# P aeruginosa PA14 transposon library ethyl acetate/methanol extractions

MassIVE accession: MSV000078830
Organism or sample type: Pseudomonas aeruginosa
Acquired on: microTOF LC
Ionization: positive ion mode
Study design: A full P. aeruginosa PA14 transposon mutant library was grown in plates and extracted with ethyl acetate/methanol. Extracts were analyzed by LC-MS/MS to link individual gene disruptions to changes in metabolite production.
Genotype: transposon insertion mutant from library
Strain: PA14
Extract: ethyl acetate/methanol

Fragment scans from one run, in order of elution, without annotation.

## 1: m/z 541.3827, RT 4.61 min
270.187	100
271.189	13
272.202	72
273.205	10

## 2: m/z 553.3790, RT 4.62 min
146.060	2
159.066	2
160.078	3
172.080	4
200.048	2
211.143	2
270.185	46
271.197	4
272.201	28
282.221	2
284.202	100
285.201	17
291.190	2
312.695	3
316.199	2
361.136	2
471.531	2

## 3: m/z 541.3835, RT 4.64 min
270.187	56
271.189	7
272.203	100
273.205	12

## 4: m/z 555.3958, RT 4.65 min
155.062	4
159.064	3
160.080	3
185.090	8
186.089	3
212.103	5
221.279	5
244.142	3
245.029	3
264.032	3
270.186	85
271.192	11
272.201	100
273.056	3
273.202	16
274.220	4
274.343	4
284.203	76
284.859	4
285.201	8
286.224	4
288.194	96
289.201	7
304.066	5
333.185	4
336.053	4
338.090	4
342.004	6
344.141	4
355.021	6
369.040	4
370.732	5
375.163	3
415.236	6
433.002	6
447.229	3

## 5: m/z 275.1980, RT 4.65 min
159.068	22
160.072	17
161.074	2
172.076	12
173.080	11
272.203	58
273.206	100

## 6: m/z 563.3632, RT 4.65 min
162.060	3
184.077	2
271.179	2
272.202	95
273.206	100
274.204	15
276.214	3
288.197	82
289.199	49
291.209	3
294.183	4
399.153	2
433.068	3

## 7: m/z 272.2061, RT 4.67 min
130.065	1
158.060	1
159.069	29
160.072	4
168.082	1
172.077	18
173.081	3
175.063	1
184.076	8
185.082	4
186.089	3
198.091	1
270.186	9
272.203	100

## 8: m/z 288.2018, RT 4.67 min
130.066	1
144.044	2
158.061	3
159.069	36
160.070	3
162.055	10
163.058	1
172.076	12
173.080	2
175.063	2
176.070	1
184.078	1
186.091	13
187.096	2
200.108	2
214.123	2
270.185	2
286.180	1
288.198	100

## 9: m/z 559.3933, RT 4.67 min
157.084	2
219.179	2
231.172	2
270.185	23
271.194	2
272.202	100
273.203	16
288.196	50
289.200	8
445.187	2
481.182	2
553.725	2

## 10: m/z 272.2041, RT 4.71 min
130.063	1
158.058	1
159.068	26
160.072	5
168.082	2
172.075	18
173.080	3
174.076	1
175.063	3
176.067	1
184.076	24
185.082	11
186.085	5
188.070	1
198.087	1
200.079	1
270.186	20
272.201	100

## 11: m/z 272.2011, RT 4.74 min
128.064	1
130.063	1
145.052	1
146.058	3
158.065	1
159.069	39
160.071	4
161.071	1
168.081	3
172.076	23
173.082	4
175.065	7
176.068	1
184.075	26
185.082	12
186.057	19
187.072	1
188.070	4
189.080	1
198.089	3
199.089	1
200.069	1
202.091	1
270.185	26
272.199	100

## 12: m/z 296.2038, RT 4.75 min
86.096	7
107.075	6
130.070	6
133.988	6
145.053	7
154.063	8
156.086	8
159.069	13
160.079	10
165.101	6
169.088	8
172.074	32
173.075	18
182.093	8
183.069	31
184.074	25
185.080	46
186.085	17
196.062	8
197.080	19
198.091	8
199.099	6
210.089	41
211.096	15
224.113	8
225.126	5
226.122	16
240.141	7
255.159	5
266.024	6
267.992	5
269.058	5
281.087	5
283.031	6
296.201	100

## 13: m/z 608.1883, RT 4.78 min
211.083	9
225.069	6
260.166	14
262.171	8
281.049	9
282.189	6
303.028	7
304.037	5
305.037	15
321.030	12
322.750	8
349.023	52
350.034	6
367.034	100
368.033	10
403.163	11
404.161	5
421.172	20
437.146	12
440.114	6
455.123	6
461.145	7
463.149	12
491.156	12
503.181	10
504.178	13
506.123	6
507.140	12
508.130	7
530.193	7
562.195	6
563.170	7
564.195	9
565.195	13
591.160	6
608.181	26

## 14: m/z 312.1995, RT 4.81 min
95.084	4
102.050	4
107.088	3
116.049	10
130.063	9
145.053	3
146.061	12
153.131	3
158.060	15
159.008	3
159.069	26
160.070	4
162.059	7
172.075	17
175.064	9
176.064	3
183.069	10
184.075	100
185.084	46
186.086	7
196.075	43
197.063	4
198.093	9
199.090	5
202.083	4
208.066	4
210.086	11
211.093	8
212.109	4
215.098	6
224.111	11
225.111	5
236.109	5
238.118	9
262.068	4
312.198	13

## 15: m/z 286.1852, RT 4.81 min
119.074	5
130.063	8
131.068	6
143.102	5
146.059	24
147.066	8
148.063	5
154.055	4
155.062	4
157.084	5
158.066	5
159.069	56
160.074	16
161.072	5
162.055	9
164.063	6
170.052	4
171.067	8
172.076	37
173.080	12
174.056	8
175.061	100
176.068	14
182.042	4
182.128	5
184.080	35
185.082	18
186.056	52
188.067	18
198.089	25
199.095	27
200.079	6
201.119	5
202.081	8
215.103	4
284.202	90

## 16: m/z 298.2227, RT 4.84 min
145.051	3
158.060	4
159.070	78
160.073	10
172.077	93
173.082	20
184.076	8
185.083	3
186.091	6
198.092	5
199.097	3
200.106	3
296.202	8
298.219	100

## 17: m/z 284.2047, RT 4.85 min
146.061	1
147.066	1
158.058	3
159.068	25
160.075	2
168.081	5
171.063	1
172.074	13
173.082	4
175.062	4
182.095	1
184.075	48
185.083	27
186.086	9
187.091	1
188.068	1
192.066	1
198.090	7
199.096	2
226.125	2
284.201	100

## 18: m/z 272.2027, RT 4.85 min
128.042	2
146.055	3
147.064	2
154.095	2
158.060	2
158.932	1
159.067	32
160.068	5
161.039	2
168.079	4
170.054	1
172.075	26
173.082	3
175.063	2
176.055	2
184.073	18
185.077	12
186.072	3
187.091	3
188.073	2
195.028	2
196.080	2
198.093	3
199.102	3
201.128	1
234.040	1
270.185	41
270.318	2
272.200	100

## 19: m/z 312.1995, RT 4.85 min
95.084	5
103.057	4
117.052	4
130.063	4
132.047	4
146.053	11
158.061	35
159.068	100
160.075	20
162.057	36
172.075	92
173.081	18
174.057	4
175.059	17
176.072	18
183.068	9
184.075	39
185.080	21
186.090	23
188.073	10
196.077	10
197.084	5
198.091	25
200.108	14
202.090	10
210.101	4
212.109	22
216.100	27
224.113	5
230.118	16
244.147	7
268.173	6
272.193	4
287.169	4
296.200	28
297.210	7

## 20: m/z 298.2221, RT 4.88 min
145.053	2
158.060	2
159.068	37
160.073	6
172.076	45
173.081	13
174.088	1
183.070	1
184.076	6
185.082	3
186.090	3
198.093	3
199.099	2
200.107	1
210.092	2
224.108	1
296.200	7
298.218	100

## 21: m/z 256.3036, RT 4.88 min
139.112	2
146.060	2
158.060	3
159.071	4
162.052	2
168.079	2
172.069	3
175.066	2
184.081	3
186.054	16
200.065	2
214.094	4
216.113	2
237.082	2
240.263	2
242.154	3
256.301	100

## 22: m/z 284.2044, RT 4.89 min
79.043	1
100.019	1
104.049	1
130.062	2
145.053	2
146.059	3
155.077	1
158.053	3
158.814	2
159.068	20
160.077	2
168.080	11
169.075	2
172.074	7
173.081	4
174.052	5
175.062	17
177.043	1
184.075	57
185.082	33
186.082	8
187.099	1
188.071	6
198.092	9
199.100	3
200.080	2
201.091	2
202.084	1
228.142	2
250.107	1
284.201	100

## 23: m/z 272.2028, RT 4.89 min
105.033	2
128.057	2
130.066	2
131.075	2
140.008	1
146.064	2
147.074	2
158.060	2
158.188	1
159.066	36
160.074	4
162.060	2
163.092	2
168.078	7
172.076	24
173.082	5
175.063	5
184.074	18
185.082	13
186.085	4
187.093	4
187.972	2
188.068	4
189.083	2
195.063	1
197.072	2
198.093	3
199.099	1
200.090	1
206.048	2
210.232	3
212.103	1
224.047	1
261.716	2
270.183	23
272.201	100

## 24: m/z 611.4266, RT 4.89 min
105.976	3
160.078	5
163.076	6
197.125	3
229.141	3
244.161	9
249.046	3
265.307	3
269.152	3
275.166	4
286.218	4
288.195	100
289.198	11
296.206	3
298.225	13
299.228	4
312.177	3
314.206	13
357.137	7
378.975	4
387.121	5
478.951	6
506.209	5
531.381	5
585.300	3

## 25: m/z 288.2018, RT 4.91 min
146.059	4
147.067	5
159.068	4
172.076	2
175.064	41
176.067	5
188.071	10
189.076	3
202.086	2
286.216	13
288.199	100

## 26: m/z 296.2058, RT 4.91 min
81.067	1
95.084	1
130.066	1
145.050	3
146.062	1
154.066	1
156.083	1
158.060	3
159.067	27
160.073	7
162.058	1
167.072	1
168.079	1
170.057	1
171.076	1
172.075	21
173.083	4
183.067	14
184.075	12
185.081	4
186.092	3
187.099	1
196.076	10
197.083	5
198.093	9
199.096	2
200.109	1
209.072	1
210.092	27
211.096	8
212.110	3
224.108	8
225.114	4
226.126	1
238.121	1
296.203	100

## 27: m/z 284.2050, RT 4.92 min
145.055	2
146.061	5
147.069	4
159.067	76
160.069	5
168.079	12
171.058	2
172.075	42
173.082	7
175.062	22
176.072	2
183.074	2
184.076	44
185.081	26
186.065	5
187.095	2
188.070	5
189.083	3
198.092	8
202.087	3
213.097	2
214.090	2
226.131	2
240.174	2
244.181	2
284.201	100

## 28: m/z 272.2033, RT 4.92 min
92.063	2
118.070	3
131.060	3
146.056	2
158.060	2
159.066	40
160.074	10
161.071	1
168.083	4
172.075	15
173.080	6
174.056	4
175.063	8
184.075	22
185.084	14
186.081	3
187.090	1
188.070	5
195.055	2
196.080	2
198.096	3
199.099	2
202.087	2
247.148	2
269.961	2
270.185	35
272.200	100

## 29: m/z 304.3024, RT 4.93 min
91.050	6
92.056	8
130.055	7
146.060	10
147.068	10
158.058	12
159.066	55
160.062	7
162.053	23
172.077	8
174.056	7
174.957	6
175.062	100
176.070	15
177.065	10
182.119	7
186.092	22
187.081	6
188.072	15
189.078	6
190.075	6
200.100	5
202.087	10
203.085	12
212.234	41
214.094	7
217.042	8
261.088	5
279.199	5
284.197	10
286.175	11
287.179	5
288.271	8
301.194	8
302.210	73
304.300	15

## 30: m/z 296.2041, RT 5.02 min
96.087	2
120.050	2
145.054	8
146.057	1
154.071	2
155.078	2
156.072	1
158.063	2
159.067	29
160.075	3
168.079	8
170.063	2
172.074	23
173.082	8
174.090	5
183.068	17
184.075	35
185.082	21
186.092	10
194.095	2
196.075	12
197.085	10
198.091	8
199.095	3
210.091	46
211.098	30
212.109	3
214.123	3
218.077	3
224.107	6
225.110	3
239.129	2
241.104	2
242.144	2
270.178	2
296.201	100

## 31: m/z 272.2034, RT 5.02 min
118.061	4
145.092	2
159.070	21
160.070	8
161.072	3
168.079	3
170.060	4
172.075	21
173.084	3
175.064	15
182.100	7
184.076	27
184.940	3
185.081	26
186.080	5
188.068	3
189.087	2
196.929	2
198.092	2
200.119	4
202.106	3
242.194	3
270.185	40
272.202	100

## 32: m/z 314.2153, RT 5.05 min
86.096	9
105.033	5
130.067	3
145.048	4
146.059	12
154.071	3
158.060	8
159.066	19
160.070	3
162.059	5
170.068	3
172.080	6
173.081	3
174.056	12
175.064	15
176.071	4
183.069	5
184.076	25
185.020	4
185.081	9
186.059	6
188.086	3
196.076	3
198.092	26
199.103	5
202.084	4
212.104	7
214.117	3
216.104	6
226.119	3
240.134	10
254.156	4
255.159	3
268.172	6
312.196	9
314.212	100

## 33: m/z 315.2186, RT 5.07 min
145.046	24
146.061	43
155.070	14
156.076	18
158.056	14
159.075	21
162.056	29
170.063	14
172.074	27
172.161	12
175.063	70
182.094	17
183.067	38
184.074	28
185.080	26
186.082	20
188.073	32
190.093	12
196.071	14
198.094	100
199.105	12
200.099	10
202.078	11
209.023	15
212.107	18
240.155	13
244.162	16
253.259	12
254.159	17
255.161	14
281.163	13
286.176	12
297.115	14
312.225	29
313.234	51
315.217	47

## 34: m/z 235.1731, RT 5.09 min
107.077	3
123.050	3
131.082	3
135.080	5
149.096	3
163.076	7
164.078	2
177.088	5
179.108	85
180.110	16
181.119	3
191.103	3
205.134	2
219.145	3
235.170	100

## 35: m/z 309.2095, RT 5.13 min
113.032	4
145.053	4
146.060	10
147.110	4
154.056	4
156.079	3
159.067	60
160.071	7
167.072	4
168.080	12
169.068	3
172.077	100
173.077	10
175.060	8
180.078	4
183.069	33
184.077	55
185.080	28
186.091	10
196.077	16
197.082	10
198.093	13
199.094	9
200.107	5
209.087	6
210.093	42
211.098	12
212.106	8
224.104	23
225.112	10
228.136	6
239.118	3
256.174	5
282.178	4
306.159	5
307.173	4

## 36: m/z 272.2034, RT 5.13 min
146.053	2
147.063	4
159.067	26
160.078	9
168.080	11
170.076	3
172.076	32
173.088	3
175.071	4
182.102	3
183.072	2
184.073	25
185.081	19
186.089	6
188.068	2
191.104	2
195.072	3
198.091	7
199.099	2
200.080	3
209.133	2
241.054	4
243.206	2
255.067	3
270.188	29
272.200	100

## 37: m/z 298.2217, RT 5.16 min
159.067	11
160.072	1
168.082	4
172.076	12
173.082	2
183.065	1
184.076	43
185.083	22
186.091	7
198.091	4
199.094	2
298.219	100

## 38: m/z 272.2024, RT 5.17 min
91.050	4
120.043	3
131.067	3
146.107	3
147.069	6
159.067	25
160.069	8
167.089	2
168.087	2
172.076	16
173.086	3
175.061	12
184.074	27
185.079	6
186.082	2
187.099	3
198.093	3
201.074	3
210.130	4
212.103	3
228.149	2
230.146	3
259.237	2
268.222	3
270.187	54
272.200	100

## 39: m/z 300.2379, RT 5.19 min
158.059	1
159.069	30
160.074	3
168.081	2
172.077	23
173.082	4
184.076	13
185.083	7
186.091	4
198.092	1
214.123	1
228.138	1
298.219	29
300.236	100

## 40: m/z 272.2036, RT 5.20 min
133.052	3
139.135	4
145.045	3
146.060	4
147.064	3
148.070	2
159.068	33
160.078	5
167.072	3
168.077	8
169.080	4
172.076	19
173.087	7
174.081	3
175.067	6
176.063	4
183.933	3
184.076	38
185.079	15
186.087	8
188.058	4
198.138	5
199.063	3
200.091	2
201.083	3
237.082	3
242.193	3
244.122	3
257.076	3
258.151	3
260.162	3
270.184	48
272.203	100
